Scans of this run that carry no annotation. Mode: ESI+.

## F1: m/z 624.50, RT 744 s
355.0695 = 295 / 414.3003 = 925 / 415.3062 = 381 / 432.3124 = 1000 / 433.3115 = 317 / 450.3214 = 765 / 607.2911 = 274 / 608.1321 = 403 / 610.1774 = 492 / 611.1915 = 271

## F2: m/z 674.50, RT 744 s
333.1136 = 64 / 488.2786 = 162 / 489.2833 = 65 / 529.2092 = 84 / 651.2715 = 86 / 663.2776 = 76 / 664.3115 = 1000 / 665.3153 = 522 / 666.3111 = 256 / 667.3398 = 151

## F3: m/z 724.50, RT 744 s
499.1144 = 339 / 542.2273 = 214 / 702.2606 = 829 / 703.1969 = 1000 / 703.2724 = 262 / 704.1962 = 431 / 705.2068 = 362 / 715.3722 = 223 / 721.2137 = 578 / 722.2147 = 259

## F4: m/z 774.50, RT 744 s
159.0942 = 875 / 754.4088 = 618 / 757.4095 = 732 / 758.2328 = 975 / 759.2043 = 931 / 762.3630 = 1000 / 764.4238 = 693 / 766.9354 = 620 / 770.4184 = 583 / 772.3890 = 805

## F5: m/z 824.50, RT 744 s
120.0800 = 648 / 129.1027 = 615 / 762.9017 = 594 / 763.4005 = 651 / 788.3578 = 643 / 803.6114 = 667 / 804.1970 = 610 / 809.4034 = 670 / 813.4243 = 1000 / 821.7823 = 578

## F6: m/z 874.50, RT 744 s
120.0805 = 879 / 129.1021 = 856 / 853.4287 = 977 / 853.8084 = 1000 / 856.2993 = 822 / 857.4376 = 984 / 858.8233 = 845 / 859.4624 = 849 / 863.1894 = 844 / 865.1818 = 982

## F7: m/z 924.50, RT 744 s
901.4767 = 729 / 909.3983 = 909 / 909.9609 = 744 / 910.2176 = 808 / 910.3246 = 957 / 911.4561 = 761 / 912.9459 = 1000 / 914.3229 = 746 / 914.5181 = 701 / 918.2139 = 703

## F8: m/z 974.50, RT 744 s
943.3354 = 696 / 954.5560 = 766 / 957.5134 = 1000 / 962.4484 = 737 / 968.6043 = 723 / 970.9648 = 725 / 971.3808 = 707 / 971.6077 = 693 / 972.8325 = 958 / 972.9940 = 758

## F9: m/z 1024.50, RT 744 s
1006.0904 = 639 / 1006.3030 = 779 / 1006.4978 = 640 / 1007.4873 = 1000 / 1008.1589 = 973 / 1008.6725 = 625 / 1008.8692 = 943 / 1009.5422 = 723 / 1009.8793 = 793 / 1012.4271 = 947

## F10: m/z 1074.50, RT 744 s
1025.9805 = 764 / 1049.4237 = 692 / 1050.9525 = 1000 / 1052.2736 = 712 / 1052.5206 = 655 / 1053.6715 = 692 / 1057.5944 = 717 / 1062.6229 = 717 / 1068.0347 = 928 / 1072.9576 = 696

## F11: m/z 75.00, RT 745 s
53.0011 = 94 / 58.0315 = 88 / 59.0482 = 1000 / 60.0520 = 46 / 60.0799 = 100 / 61.0251 = 129 / 61.0419 = 50 / 69.0424 = 181 / 70.0638 = 44 / 72.0779 = 70

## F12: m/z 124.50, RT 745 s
58.0645 = 352 / 59.0478 = 357 / 59.0718 = 111 / 72.0785 = 136 / 73.0629 = 180 / 83.0470 = 98 / 91.0502 = 113 / 118.0852 = 1000 / 121.0263 = 94 / 122.0954 = 168

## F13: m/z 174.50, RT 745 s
91.0552 = 351 / 134.0615 = 533 / 135.0430 = 972 / 149.0233 = 1000 / 151.0763 = 375 / 158.1505 = 385 / 159.0717 = 360 / 162.1046 = 585 / 163.0375 = 626 / 170.0974 = 479

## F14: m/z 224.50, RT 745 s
67.0526 = 277 / 81.0676 = 305 / 93.0698 = 340 / 95.0839 = 345 / 129.0679 = 313 / 149.0190 = 967 / 159.0637 = 461 / 205.1554 = 1000 / 208.1675 = 397 / 220.1788 = 288

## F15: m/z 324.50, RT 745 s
85.0278 = 143 / 227.1163 = 127 / 229.0951 = 217 / 275.1025 = 511 / 296.1361 = 305 / 307.1272 = 257 / 314.1503 = 1000 / 314.2318 = 684 / 315.1412 = 360 / 315.2364 = 129

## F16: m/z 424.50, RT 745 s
319.2420 = 144 / 337.2522 = 237 / 339.2686 = 144 / 400.0712 = 241 / 401.0773 = 449 / 411.1957 = 120 / 412.2806 = 1000 / 413.2874 = 329 / 414.2982 = 675 / 415.3039 = 193

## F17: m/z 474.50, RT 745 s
337.2500 = 407 / 341.0167 = 238 / 412.2834 = 1000 / 413.2852 = 385 / 430.2922 = 568 / 445.1182 = 222 / 448.3023 = 326 / 463.2630 = 416 / 466.3135 = 643 / 467.3162 = 311

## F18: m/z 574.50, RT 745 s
357.2758 = 1000 / 517.2436 = 480 / 551.2525 = 516 / 553.2404 = 361 / 557.2451 = 691 / 558.3550 = 289 / 563.2477 = 323 / 565.2864 = 290 / 567.2902 = 353 / 570.2050 = 307

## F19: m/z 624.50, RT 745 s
355.0659 = 318 / 414.2998 = 901 / 415.3016 = 390 / 432.3106 = 1000 / 433.3100 = 355 / 450.3233 = 735 / 451.3279 = 298 / 608.1311 = 385 / 610.1749 = 633 / 611.1875 = 322

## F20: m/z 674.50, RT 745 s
488.2746 = 125 / 489.2824 = 57 / 529.2084 = 64 / 542.2329 = 54 / 651.3510 = 73 / 664.3088 = 1000 / 665.3123 = 490 / 666.3112 = 161 / 667.3344 = 305 / 668.3454 = 97

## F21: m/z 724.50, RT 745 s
499.1139 = 316 / 701.2068 = 341 / 702.2631 = 729 / 703.2053 = 1000 / 704.2004 = 406 / 705.2126 = 215 / 706.2343 = 208 / 715.3786 = 177 / 721.2117 = 544 / 722.2178 = 238

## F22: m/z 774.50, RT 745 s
120.0801 = 558 / 129.1006 = 560 / 752.6449 = 604 / 756.3087 = 548 / 758.2228 = 1000 / 760.4291 = 550 / 762.4270 = 642 / 763.4124 = 520 / 769.3942 = 798 / 770.4025 = 559

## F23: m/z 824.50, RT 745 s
120.0810 = 709 / 129.1008 = 553 / 789.4453 = 536 / 804.3972 = 615 / 806.4548 = 1000 / 810.4575 = 618 / 811.4393 = 546 / 814.4277 = 932 / 815.4307 = 929 / 819.3704 = 529

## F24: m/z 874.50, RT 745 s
120.0794 = 604 / 159.0904 = 1000 / 853.4361 = 585 / 853.9174 = 619 / 854.4631 = 781 / 855.9564 = 590 / 856.3031 = 724 / 857.4374 = 725 / 858.4821 = 607 / 874.4991 = 805

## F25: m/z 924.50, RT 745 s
901.4810 = 1000 / 903.9771 = 600 / 909.0317 = 646 / 911.2781 = 702 / 911.4830 = 701 / 911.5898 = 577 / 912.5060 = 853 / 912.9028 = 674 / 914.0132 = 551 / 915.4350 = 551

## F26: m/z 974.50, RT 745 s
951.3736 = 700 / 951.5335 = 802 / 957.6801 = 889 / 959.5107 = 789 / 968.6046 = 705 / 970.8433 = 998 / 971.4509 = 1000 / 971.6938 = 777 / 972.4292 = 981 / 972.7989 = 776

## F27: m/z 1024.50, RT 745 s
1007.3306 = 581 / 1007.5616 = 785 / 1007.7138 = 1000 / 1009.2238 = 582 / 1009.9180 = 558 / 1010.4180 = 785 / 1011.9567 = 557 / 1012.6003 = 545 / 1012.7906 = 671 / 1013.2674 = 723

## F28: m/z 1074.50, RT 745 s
1048.8203 = 1000 / 1050.7963 = 929 / 1051.4337 = 805 / 1052.3522 = 761 / 1052.7051 = 829 / 1053.5642 = 807 / 1063.3607 = 740 / 1064.3049 = 712 / 1065.5787 = 911 / 1068.1013 = 884

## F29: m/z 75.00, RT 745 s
51.0227 = 48 / 53.0022 = 97 / 53.0406 = 38 / 56.0506 = 51 / 58.8678 = 52 / 59.0493 = 1000 / 61.0275 = 146 / 69.0446 = 222 / 70.0672 = 99 / 72.0779 = 44

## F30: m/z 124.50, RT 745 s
58.0642 = 422 / 59.0472 = 224 / 59.0715 = 103 / 65.0369 = 167 / 72.0805 = 95 / 77.0370 = 88 / 114.0880 = 75 / 118.0840 = 1000 / 119.0891 = 78 / 121.0286 = 98

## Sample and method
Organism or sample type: Homo sapiens
Mass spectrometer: TripleTOF 5600+
Run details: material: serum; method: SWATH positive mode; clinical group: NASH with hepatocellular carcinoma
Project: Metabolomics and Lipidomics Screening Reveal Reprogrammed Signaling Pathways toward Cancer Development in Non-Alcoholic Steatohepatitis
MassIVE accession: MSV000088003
